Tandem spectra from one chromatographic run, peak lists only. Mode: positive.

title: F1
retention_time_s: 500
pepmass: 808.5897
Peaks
(146.9807,260)
(184.0723,999)
(185.0743,55)
(207.9992,104)
(603.5396,81)
(604.5357,58)
(625.5154,192)
(626.5184,62)
(749.5146,148)
(750.5126,65)
(751.5269,55)
(808.5814,277)
END

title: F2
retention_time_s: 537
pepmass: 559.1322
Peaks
(207.0288,22)
(223.0618,60)
(224.0670,28)
(225.0594,62)
(226.0419,39)
(226.0612,36)
(227.0384,32)
(282.0528,25)
(283.0499,47)
(287.0075,72)
(299.0588,36)
(300.0582,36)
(301.0589,80)
(302.0590,33)
(356.0705,60)
(357.0675,85)
(358.0680,65)
(559.1319,999)
END

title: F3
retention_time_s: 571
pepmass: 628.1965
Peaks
(149.0439,66)
(223.0627,491)
(224.0643,136)
(225.0434,179)
(266.9988,125)
(281.0508,159)
(285.0094,259)
(297.0836,84)
(299.0598,363)
(300.0615,71)
(341.0171,79)
(355.0703,999)
(356.0693,334)
(357.0674,246)
(359.0276,163)
(371.1023,222)
(372.1001,93)
(429.0872,93)
END

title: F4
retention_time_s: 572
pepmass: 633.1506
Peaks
(73.0468,57)
(91.0585,48)
(207.0319,58)
(223.0641,97)
(225.0653,154)
(266.9971,45)
(285.0095,46)
(287.0087,46)
(299.0614,71)
(300.0598,57)
(355.0644,94)
(356.0695,112)
(357.0657,261)
(358.0670,82)
(361.0252,78)
(371.1047,45)
(431.0919,44)
(633.1497,999)
END

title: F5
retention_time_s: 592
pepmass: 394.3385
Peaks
(86.0970,54)
(124.9986,143)
(184.0720,999)
(250.2517,42)
(264.2680,676)
(265.2739,124)
END

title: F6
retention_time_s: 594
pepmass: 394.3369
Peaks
(86.0964,66)
(124.9996,184)
(184.0730,999)
(185.0757,80)
(264.2681,655)
(265.2724,220)
END

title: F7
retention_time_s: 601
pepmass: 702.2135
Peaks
(149.0418,107)
(223.0620,431)
(225.0466,141)
(266.9974,195)
(281.0505,304)
(285.0117,208)
(297.0810,109)
(299.0597,489)
(341.0162,195)
(355.0693,999)
(356.0688,356)
(357.0689,226)
(359.0303,387)
(360.0323,125)
(371.0977,328)
(429.0909,189)
(601.5154,124)
(603.5356,366)
END

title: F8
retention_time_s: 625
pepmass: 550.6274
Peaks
(550.6291,999)
END

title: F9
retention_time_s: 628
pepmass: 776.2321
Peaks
(184.0734,999)
(223.0635,194)
(225.0415,89)
(266.9998,90)
(281.0510,190)
(285.0057,119)
(297.0778,93)
(299.0611,272)
(341.0167,157)
(355.0677,739)
(356.0698,290)
(357.0666,138)
(359.0272,227)
(371.0996,285)
(372.0993,121)
(373.0894,102)
(429.0862,142)
(445.1190,104)
END

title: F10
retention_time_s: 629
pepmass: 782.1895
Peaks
(184.0725,999)
(782.1889,247)
END

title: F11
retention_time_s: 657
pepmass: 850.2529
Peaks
(223.0627,229)
(281.0515,165)
(285.0105,113)
(297.0833,90)
(299.0621,260)
(300.0616,98)
(341.0192,128)
(355.0690,999)
(356.0699,381)
(357.0689,159)
(359.0298,276)
(360.0278,95)
(371.1006,370)
(372.1035,154)
(373.0958,77)
(429.0852,224)
(431.0867,79)
(445.1199,116)
END

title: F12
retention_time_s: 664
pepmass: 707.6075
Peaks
(707.6074,999)
END

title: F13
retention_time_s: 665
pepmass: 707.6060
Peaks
(705.4891,17)
(705.5903,70)
(707.6071,999)
END

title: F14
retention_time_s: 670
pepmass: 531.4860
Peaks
(318.7911,21)
(531.4854,999)
END

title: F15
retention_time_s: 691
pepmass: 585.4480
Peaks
(529.3784,64)
(583.3156,41)
(585.4496,999)
END

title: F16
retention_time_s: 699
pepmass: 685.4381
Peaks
(685.4362,999)
(685.6108,53)
END

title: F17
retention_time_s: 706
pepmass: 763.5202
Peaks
(101.0706,999)
(102.0741,41)
(502.4064,43)
END

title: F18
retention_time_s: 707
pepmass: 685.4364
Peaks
(685.4363,999)
END

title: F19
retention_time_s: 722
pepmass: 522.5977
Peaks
(521.3746,45)
(522.5995,999)
END

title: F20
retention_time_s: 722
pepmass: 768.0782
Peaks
(109.0769,56)
(236.1464,43)
(502.4071,111)
(768.0759,999)
END

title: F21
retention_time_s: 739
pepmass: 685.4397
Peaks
(685.3325,34)
(685.4346,999)
END

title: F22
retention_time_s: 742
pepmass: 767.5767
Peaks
(101.0700,39)
(236.1455,31)
(502.4081,104)
(767.5743,999)
END

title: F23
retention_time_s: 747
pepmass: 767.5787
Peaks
(101.0706,49)
(500.3907,30)
(502.4234,31)
(767.5753,999)
END

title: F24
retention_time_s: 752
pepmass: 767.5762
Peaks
(502.4099,21)
(767.5770,999)
END

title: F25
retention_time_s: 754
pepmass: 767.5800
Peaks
(101.0694,22)
(502.4008,29)
(503.4149,33)
(767.5771,999)
END

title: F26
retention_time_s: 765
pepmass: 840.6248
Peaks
(840.6225,999)
END

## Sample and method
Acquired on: maXis
This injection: method: C18 reverse phase UHPLC, maXis Impact HD, ESI positive, LC-MS/MS; run type: blank
Study: GFOP - Food - Italy - Italy plate1
